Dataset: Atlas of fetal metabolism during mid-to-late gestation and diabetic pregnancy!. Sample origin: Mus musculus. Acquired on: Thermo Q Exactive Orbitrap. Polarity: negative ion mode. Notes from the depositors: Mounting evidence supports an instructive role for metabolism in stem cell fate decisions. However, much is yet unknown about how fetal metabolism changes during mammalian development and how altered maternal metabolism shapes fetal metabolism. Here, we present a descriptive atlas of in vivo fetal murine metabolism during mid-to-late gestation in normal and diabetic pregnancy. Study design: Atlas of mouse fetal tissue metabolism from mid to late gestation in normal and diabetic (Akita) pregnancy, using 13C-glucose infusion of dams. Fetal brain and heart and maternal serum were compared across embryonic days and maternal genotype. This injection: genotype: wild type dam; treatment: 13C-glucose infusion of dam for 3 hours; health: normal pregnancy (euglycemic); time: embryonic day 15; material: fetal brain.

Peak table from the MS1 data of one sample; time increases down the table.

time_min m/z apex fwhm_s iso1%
0.38 166.0780 1.3e4 24 -
0.50 182.8985 1.1e5 27 -
0.66 182.9877 8.7e4 24 -
0.72 167.0524 1.8e4 24 -
0.78 182.9421 2.1e4 75 -
0.84 183.0272 1.4e5 17 -
0.84 166.1085 2.6e4 37 -
0.89 166.0757 2.8e4 51 -
0.89 343.0625 1.5e4 58 -
1.01 183.0294 1.4e5 30 -
1.01 182.8988 1.1e5 14 -
1.01 166.0313 2.6e4 34 -
1.01 167.0523 2.4e4 24 -
1.01 184.9951 1.3e4 37 -
1.06 184.9896 3.5e4 34 -
1.18 182.9377 1.2e5 31 -
1.18 165.9954 2.8e4 23 -
1.24 182.9561 1.2e5 48 -
1.24 184.9368 1.6e4 27 -
1.35 569.2628 1.7e5 9 -
1.35 184.9310 4.5e4 10 -
1.40 857.5166 2.1e5 18 54
1.40 832.5111 1.5e5 18 -
1.40 182.9899 1.4e5 103 -
1.40 806.4952 1.4e5 12 -
1.40 865.5002 1.3e5 18 -
1.40 773.5360 1.2e5 21 -
1.40 416.7595 7.1e4 15 -
1.40 819.5166 6.2e4 18 -
1.40 184.9869 5.2e4 96 -
1.40 867.5134 4.4e4 12 -
1.45 722.5119 1.8e5 29 48
1.45 772.5266 1.4e5 18 -
1.45 182.8965 1.4e5 64 -
1.45 485.1392 1.3e5 15 -
1.45 774.5423 1.2e5 27 -
1.45 789.5178 1.1e5 29 -
1.45 714.5065 9.1e4 27 -
1.45 716.5216 8.5e4 24 -
1.45 564.3428 7.3e4 21 -
1.49 121.3210 2.1e5 21 -
1.49 864.5381 1.8e5 27 57
1.49 894.5833 1.8e5 27 53
1.49 283.1379 1.6e5 17 -
1.49 331.2635 1.5e5 26 -
1.49 838.5230 1.1e5 20 -
1.49 750.5375 1.0e5 24 -
1.49 760.4886 1.0e5 21 -
1.49 367.3573 9.9e4 21 -
1.49 90.9520 9.1e4 26 -
1.49 428.2071 8.8e4 29 -
1.49 297.2789 8.7e4 20 -
1.49 896.5969 8.6e4 29 -
1.49 359.1441 8.4e4 20 -
1.49 326.1465 8.0e4 15 -
1.49 93.6187 8.0e4 26 -
1.49 681.2943 7.4e4 14 -
1.49 555.2712 7.1e4 23 -
1.49 395.3885 7.1e4 18 -
1.49 121.5719 7.0e4 21 -
1.49 91.2874 6.4e4 26 -
1.49 87.8372 6.1e4 23 -
1.49 486.5738 5.8e4 17 -
1.49 421.2246 5.3e4 23 -
1.54 368.2617 2.2e5 23 -
1.54 485.1589 2.1e5 27 -
1.54 384.3111 1.8e5 29 32
1.54 401.2898 1.6e5 26 -
1.54 265.1474 1.6e5 20 -
1.54 267.0918 1.5e5 15 -
1.54 305.2477 1.5e5 20 -
1.54 270.2070 1.2e5 15 -
1.54 547.4170 1.1e5 24 -
1.54 329.2479 1.1e5 14 -
1.54 88.1728 1.1e5 29 -
1.54 336.3265 1.0e5 23 -
1.54 778.5584 8.1e4 29 -
1.54 70.8159 7.4e4 23 -
1.54 269.0893 7.1e4 15 -
1.54 88.0598 6.7e4 29 -
1.54 547.1358 6.4e4 29 -
1.54 313.0780 6.4e4 24 -
1.54 799.5606 6.2e4 26 -
1.54 371.2793 6.1e4 18 -
1.54 280.3309 5.5e4 18 -
1.54 85.1705 5.3e4 29 -
1.54 91.2863 4.3e4 23 -
1.59 814.5213 2.3e5 23 58
1.59 738.4909 2.3e5 29 -
1.59 326.2694 1.9e5 20 -
1.59 298.2379 1.8e5 20 -
1.59 244.1368 1.8e5 15 -
1.59 186.1123 1.7e5 29 -
1.59 271.2271 1.7e5 20 -
1.59 400.3054 1.5e5 23 -
1.59 283.2135 1.5e5 17 -
1.59 182.9374 1.4e5 27 -
1.59 342.2467 1.4e5 23 -
1.59 91.1760 1.3e5 32 -
1.59 299.2584 1.3e5 20 -
